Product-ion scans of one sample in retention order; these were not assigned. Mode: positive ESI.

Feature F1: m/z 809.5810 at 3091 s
> 50 %: 150.1279
15–50 %: 184.0733
4–15 %: 135.1017 146.9832 151.1309 604.5347 622.5107 625.5144 627.5441 751.5087 805.5463 806.5577

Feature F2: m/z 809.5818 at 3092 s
> 50 %: 150.1282
15–50 %: 184.0731
4–15 %: 135.1043 146.9817 151.1313 625.5113 809.5701

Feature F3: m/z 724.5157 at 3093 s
> 50 %: 685.4360 686.4358
4–15 %: 146.9814 523.4612 687.4337 721.9280 722.4857 722.9767 724.5145

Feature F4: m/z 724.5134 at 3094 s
> 50 %: 685.4338 686.4379
4–15 %: 146.9844 523.4693 687.4418 722.4690 722.9638 722.9771

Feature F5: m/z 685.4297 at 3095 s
> 50 %: 685.4354
≤ 4 %: 157.1178 175.1599 277.8571 318.2290 351.7545 640.0521 679.4708 683.4034

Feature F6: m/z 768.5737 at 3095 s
> 50 %: 184.0728
15–50 %: 146.9846 765.4709 767.0016
4–15 %: 108.0791 109.0731 120.9704 161.1532 164.0025 303.2684 326.2124 341.3081 378.3350 463.2335 469.4069 489.4073 547.4605 585.4773 604.5108 627.5416 629.4776 641.4756 663.4728 711.4802 728.3837 729.5261 756.5202 766.5069

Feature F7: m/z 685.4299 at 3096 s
> 50 %: 685.4354
≤ 4 %: 477.0587 655.8976 683.4357

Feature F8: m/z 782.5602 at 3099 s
> 50 %: 184.0746
15–50 %: 146.9830
4–15 %: 122.0973 124.9997 185.0772 577.5244 599.5013 723.5013

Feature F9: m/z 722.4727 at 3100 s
> 50 %: 685.4350
15–50 %: 686.4434
4–15 %: 184.0725 578.5122 720.5664 722.4689

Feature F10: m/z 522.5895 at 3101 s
> 50 %: 270.3142

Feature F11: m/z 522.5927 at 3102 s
> 50 %: 522.5972
4–15 %: 270.3164 271.3279 518.6777

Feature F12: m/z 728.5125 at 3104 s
> 50 %: 685.4352
15–50 %: 686.4376
4–15 %: 146.9806 184.0717 523.4666 687.4366 688.4535 728.5170

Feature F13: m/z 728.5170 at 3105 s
> 50 %: 685.4346 686.4373
15–50 %: 687.4410
4–15 %: 184.0742 688.4386 728.5250

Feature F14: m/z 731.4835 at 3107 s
> 50 %: 184.0751
15–50 %: 495.2741 523.4615 524.4642 686.4392 687.4446 728.5023 729.5262
4–15 %: 125.0059 146.9755 157.1005 185.0845 204.1734 294.3100 339.2855 392.2945 495.3127 545.4649 546.4540 551.3338 552.3419 591.5598 663.4570 664.4598 669.4500 688.4542 699.4001 700.4548

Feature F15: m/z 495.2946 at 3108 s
> 50 %: 495.3006
4–15 %: 226.9476 382.8299 493.6001

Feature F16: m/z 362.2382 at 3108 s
> 50 %: 362.2420
4–15 %: 158.9640 226.9501

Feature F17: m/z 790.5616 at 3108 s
> 50 %: 184.0743
15–50 %: 786.5947 790.5708
4–15 %: 119.0837 122.0962 123.0957 124.0877 130.1604 146.9806 185.0785 186.0789 187.0778 488.7928 607.4993 647.5495 679.4376 731.5115 732.5078 753.3764 773.5718 782.5713 787.6025 788.0305 788.4805 788.6035

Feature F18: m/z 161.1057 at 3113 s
> 50 %: 134.0985 149.1194 161.1063
15–50 %: 135.1045 146.0844
4–15 %: 114.1308 120.0853 136.1056 145.0697 147.0941 148.1138 159.0845

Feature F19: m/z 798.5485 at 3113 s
> 50 %: 136.1125
15–50 %: 796.6379
4–15 %: 121.0949 133.0800 137.1166 146.9794 167.9848 184.0714 546.4669 591.5502 621.5003 659.5502 669.4388 728.5141 729.4918 754.3752 755.3685 756.3519 782.5555 783.5889 795.0380 795.4875 795.5486 795.6637 796.5114 798.5421

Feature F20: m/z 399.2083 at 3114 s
> 50 %: 399.2126
4–15 %: 137.0818 156.1398 340.3454

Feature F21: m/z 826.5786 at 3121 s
> 50 %: 164.1436
4–15 %: 149.1192 165.1441 184.0788 551.5030 649.5605 689.4122 692.4385 745.4803 756.5493 770.4808 823.5334 823.6450 824.5640 825.0524

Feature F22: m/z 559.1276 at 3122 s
> 50 %: 559.1277
4–15 %: 222.9149 233.1786 532.3640 557.3497 557.4127 557.4473
≤ 4 %: 150.1235

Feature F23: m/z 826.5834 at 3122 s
> 50 %: 164.1434
15–50 %: 165.1464
4–15 %: 52.9012 120.9673 134.0988 146.9862 162.1145 184.0747 186.0723 574.4824 649.5011 697.4827 787.2999 787.3358 822.6652 823.5796 823.6837 824.5270 824.6456

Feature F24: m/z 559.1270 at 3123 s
> 50 %: 559.1345
4–15 %: 495.2888 557.4631
≤ 4 %: 557.4132

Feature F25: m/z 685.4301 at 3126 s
> 50 %: 685.4350
≤ 4 %: 413.2663 500.2922 670.7513 682.6609 683.3958 683.4366 683.6245

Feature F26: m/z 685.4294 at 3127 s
> 50 %: 685.4382
≤ 4 %: 684.1082 685.3386 685.8517

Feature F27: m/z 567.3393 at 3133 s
> 50 %: 567.3459
15–50 %: 226.9491
4–15 %: 158.9645 310.3203 430.9134 532.8822 565.3583

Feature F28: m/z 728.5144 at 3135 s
> 50 %: 685.4310 686.4326
15–50 %: 687.4357
4–15 %: 685.5544 688.4473 728.5142

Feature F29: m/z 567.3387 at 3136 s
> 50 %: 567.3409
4–15 %: 136.1023 226.9468 430.9019 430.9500 525.2203 565.2518

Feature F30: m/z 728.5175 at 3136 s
> 50 %: 685.4363
15–50 %: 686.4386 687.4366
4–15 %: 728.5150

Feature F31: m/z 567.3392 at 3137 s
> 50 %: 567.3396
4–15 %: 158.9636
≤ 4 %: 136.1177 226.9460 264.2606 283.2663 312.3072 322.8774

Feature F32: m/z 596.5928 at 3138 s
> 50 %: 340.3580 596.5955
15–50 %: 283.2607 284.2691 311.2958 312.3267 341.3633
4–15 %: 151.1375 164.1504 187.0893 262.1902 283.3014 313.3339 314.3316 342.3692 358.3618 358.3696

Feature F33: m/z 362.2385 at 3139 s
> 50 %: 362.2422
4–15 %: 90.9782 150.1228 158.9640 226.9552 230.0667
≤ 4 %: 240.0643

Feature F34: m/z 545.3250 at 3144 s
> 50 %: 545.3331
4–15 %: 150.1350 193.0545 248.0575 293.1339 406.9515 543.4080

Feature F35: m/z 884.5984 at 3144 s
> 50 %: 884.6102
4–15 %: 217.1871 270.9876 412.2815 418.3102 797.6223 882.6813
≤ 4 %: 226.2163 881.4999 882.5232

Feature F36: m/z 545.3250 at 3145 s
> 50 %: 545.3311
≤ 4 %: 270.9824 430.7697

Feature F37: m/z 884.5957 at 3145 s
> 50 %: 884.6062
4–15 %: 225.1466 571.4795 796.6246 804.5607 821.5116 855.0092 881.5957 882.5217 882.6039 882.7131 883.0908

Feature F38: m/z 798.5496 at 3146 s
> 50 %: 136.1130
4–15 %: 97.0627 137.1153 146.9769 182.9793 184.0732 295.2492 523.4876 564.5024 599.4997 620.4491 621.4879 728.5201 729.5355 755.3556 767.9678 794.5242 794.6287 795.0022 795.5512 795.6574 796.5179 796.6567 798.5504

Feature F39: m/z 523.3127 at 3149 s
> 50 %: 523.3204
4–15 %: 339.3047 520.3918

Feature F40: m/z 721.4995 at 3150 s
> 50 %: 685.4373
15–50 %: 721.5063
4–15 %: 107.0876 151.1523 184.0724 577.5300 685.6669 686.4468 718.5300 719.5260

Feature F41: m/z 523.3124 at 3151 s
> 50 %: 523.3141
4–15 %: 521.3632
≤ 4 %: 283.2548

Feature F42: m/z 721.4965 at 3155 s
> 50 %: 685.4349
15–50 %: 721.5043
4–15 %: 184.0747 422.8356 495.2870 577.4985 578.5223 686.0235 686.4377 706.2714 718.5312 719.5023 719.5450

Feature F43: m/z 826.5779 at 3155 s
> 50 %: 164.1435
15–50 %: 146.9807 161.1061
4–15 %: 165.1469 552.5030 607.0164 611.7034 689.4804 697.4630 756.5374 757.5507 762.5023 788.9769 804.5609 822.6667 822.7314 823.6589 824.5366 824.6511

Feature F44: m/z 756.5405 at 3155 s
> 50 %: 184.0735
15–50 %: 146.9854 756.5450
4–15 %: 150.1263 185.0756 361.2644 392.2831 551.5115 552.4905 685.4149 686.4112 687.4446 697.4814 738.0364 752.5430 754.5168 754.5676

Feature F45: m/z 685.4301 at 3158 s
> 50 %: 685.4356
≤ 4 %: 319.2293 678.0465 683.2681

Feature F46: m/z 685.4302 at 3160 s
> 50 %: 685.4337
≤ 4 %: 683.7712

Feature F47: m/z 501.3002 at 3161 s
> 50 %: 501.3019
4–15 %: 158.9614 226.9499
≤ 4 %: 300.8786 390.8503 420.8044 436.8517

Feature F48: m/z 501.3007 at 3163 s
> 50 %: 501.3029
4–15 %: 158.9648 190.1370 226.9487 382.6929

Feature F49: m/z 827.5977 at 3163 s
> 50 %: 164.1434
15–50 %: 146.9796 165.1448 824.5615
4–15 %: 110.8559 161.1063 162.1294 184.0702 419.2146 451.2452 501.3043 649.5126 650.5162 760.4608 782.5801 785.3038 789.3313 804.5383 805.5625 823.6293 824.4876 824.6366 825.0084 825.0598

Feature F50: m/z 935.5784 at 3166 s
> 50 %: 935.5923
4–15 %: 146.9882 224.1478 796.5067 804.5714 898.5530 899.0661 931.6380 932.5018 933.5666 933.6303

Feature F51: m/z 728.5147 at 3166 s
> 50 %: 685.4362
15–50 %: 686.4404 687.4415
4–15 %: 146.9867 728.5151

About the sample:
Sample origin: Homo sapiens
MS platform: maXis
Study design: Metabolomics of human cystic fibrosis lung tissue samples analysed by mass spectrometry.
Material: lung tissue
Method: maXis instrument
Clinical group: cystic fibrosis
Study: CysticFibrosis LungTissue
MassIVE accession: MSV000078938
